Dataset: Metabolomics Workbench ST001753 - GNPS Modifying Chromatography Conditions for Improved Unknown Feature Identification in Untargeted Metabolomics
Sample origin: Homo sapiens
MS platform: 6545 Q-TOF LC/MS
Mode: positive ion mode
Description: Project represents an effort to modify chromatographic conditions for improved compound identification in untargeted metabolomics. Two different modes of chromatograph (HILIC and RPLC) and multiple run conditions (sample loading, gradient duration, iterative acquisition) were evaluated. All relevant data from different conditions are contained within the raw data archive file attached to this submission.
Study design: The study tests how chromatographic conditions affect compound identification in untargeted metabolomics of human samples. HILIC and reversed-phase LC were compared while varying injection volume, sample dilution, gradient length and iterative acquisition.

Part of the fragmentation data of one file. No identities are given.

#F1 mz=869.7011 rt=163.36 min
527.8734 1
540.8807 1
598.7095 1
809.2994 1
869.6987 100

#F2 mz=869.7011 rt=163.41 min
226.9518 1
277.9780 1
430.9197 1
450.2104 1
462.8640 1
586.8746 1
588.8057 1
648.8333 1
764.8311 1
869.6990 100

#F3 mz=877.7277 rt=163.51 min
46.0654 57
47.0668 3
599.5070 1
872.7545 1
877.7236 100

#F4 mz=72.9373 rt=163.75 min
41.0388 32
42.0339 24
43.0153 12
43.0381 20
44.0490 10
45.0348 100
55.9349 35
57.0587 31
70.0665 28
72.9365 66

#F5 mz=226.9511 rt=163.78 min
43.0186 8
69.0677 4
71.0855 8
81.0709 11
90.9768 100
137.0072 3
166.9632 8
167.0175 27
197.0298 7

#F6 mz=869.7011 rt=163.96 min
191.9032 1
227.1243 1
227.9549 1
232.0831 1
595.3812 1
734.7593 2
756.4587 1
770.8544 1
860.9177 3
869.6990 100

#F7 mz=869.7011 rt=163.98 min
226.9494 3
249.2660 1
484.3623 1
580.7496 1
692.9246 1
735.4389 1
869.6973 100

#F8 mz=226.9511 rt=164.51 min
79.0528 4
83.0852 3
90.9771 100
154.0676 4
167.0170 20
197.0273 15

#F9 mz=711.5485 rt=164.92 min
184.0692 9
310.9294 2
344.2206 2
372.1541 2
375.0321 11
375.0790 1
508.8850 6
566.8690 4
575.8469 7
711.5540 100

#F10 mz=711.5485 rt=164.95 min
74.0975 16
90.9761 16
226.9505 12
343.2239 20
343.6917 2
439.8726 8
440.8393 2
508.8621 4
617.0487 10
711.5544 100

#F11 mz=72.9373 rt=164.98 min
43.7947 3
45.0337 25
45.0465 11
55.9350 40
57.0574 10
57.0788 1
72.9371 100

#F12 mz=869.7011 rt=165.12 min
377.2705 1
391.8790 1
441.2938 1
472.9047 1
598.8665 2
603.5259 2
658.7802 2
659.2715 1
709.6868 1
869.6975 100

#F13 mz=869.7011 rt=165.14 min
235.8408 1
354.8910 2
404.9115 2
416.3929 1
514.9808 2
582.2233 1
626.9802 1
767.4514 1
821.7025 1
869.6987 100

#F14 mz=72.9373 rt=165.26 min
41.0399 11
44.0131 14
44.0497 20
45.0339 43
45.0530 20
46.0660 8
55.9342 91
57.0585 19
72.9368 100

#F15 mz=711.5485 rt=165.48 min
57.0691 4
64.9751 6
158.9648 4
177.1113 2
226.9460 9
265.9428 7
343.2241 6
419.7153 7
644.2427 3
711.5591 100

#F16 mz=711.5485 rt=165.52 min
46.0646 73
254.2438 33
343.2233 100
370.8983 49
393.8969 17
439.8211 70
439.8653 43
472.9057 32
647.7549 84
692.1428 51

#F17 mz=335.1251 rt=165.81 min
63.0224 44
72.0505 38
149.0225 43
166.8892 45
181.0811 26
223.1783 27
223.2085 8
246.0011 32
317.2090 19
335.1230 100

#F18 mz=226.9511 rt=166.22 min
69.0692 8
72.9364 7
90.9769 100
91.0099 5
137.0061 12
167.0186 14

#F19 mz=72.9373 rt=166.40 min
41.0383 21
42.0338 12
42.9983 5
43.0179 14
44.9967 19
45.0324 17
45.0522 7
55.9348 93
71.0477 10
72.9369 100

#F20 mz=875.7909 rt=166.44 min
46.0659 14
109.0995 12
265.2506 7
575.5029 55
576.5053 100
577.5103 26
578.5174 8
603.5321 17
604.5392 86
875.7869 71

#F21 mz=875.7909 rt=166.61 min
90.9764 6
575.4995 60
576.5072 100
577.5173 9
602.5197 6
603.5305 34
604.5372 52
605.5377 7
858.7573 6
875.7855 65

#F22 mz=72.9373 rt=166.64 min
45.0336 44
55.9345 100
56.9342 4
72.9367 71

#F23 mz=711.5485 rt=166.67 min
46.0640 4
227.0200 1
233.1768 9
343.2276 9
351.2500 1
449.9324 2
495.4268 2
507.8559 3
665.7274 3
711.5475 100

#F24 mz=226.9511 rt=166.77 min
67.0516 3
69.0701 13
90.9766 100
106.9959 7
115.0390 3
151.0071 2
153.0898 8
167.0194 13

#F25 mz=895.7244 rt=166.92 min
95.0852 2
97.0991 3
117.0709 3
218.9176 4
420.9048 2
430.9101 2
591.5298 2
622.9844 2
718.9641 3
895.7147 100

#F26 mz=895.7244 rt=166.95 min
226.9536 27
355.1326 48
508.8755 100
576.8576 34
591.5421 60
594.5577 55
782.8826 36
828.5436 31
832.2760 75
867.9905 86

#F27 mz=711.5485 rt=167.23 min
74.0972 29
90.9760 14
158.9644 8
226.9509 5
297.2824 15
303.8997 3
343.2250 13
555.2551 5
618.9492 7
711.5586 100

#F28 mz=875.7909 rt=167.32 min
575.5015 39
576.5059 100
577.5126 20
578.5202 22
601.5173 12
602.5227 24
603.5346 25
604.5364 38
858.7641 6
875.7878 71

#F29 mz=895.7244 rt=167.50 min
133.1000 1
200.9486 1
226.9503 1
591.4071 2
769.4315 1
780.5585 1
781.8612 1
895.7151 100

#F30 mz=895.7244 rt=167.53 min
69.0689 1
224.1049 1
226.9470 1
299.1329 1
456.8565 1
608.5696 1
715.8267 1
877.5963 1
895.7170 100
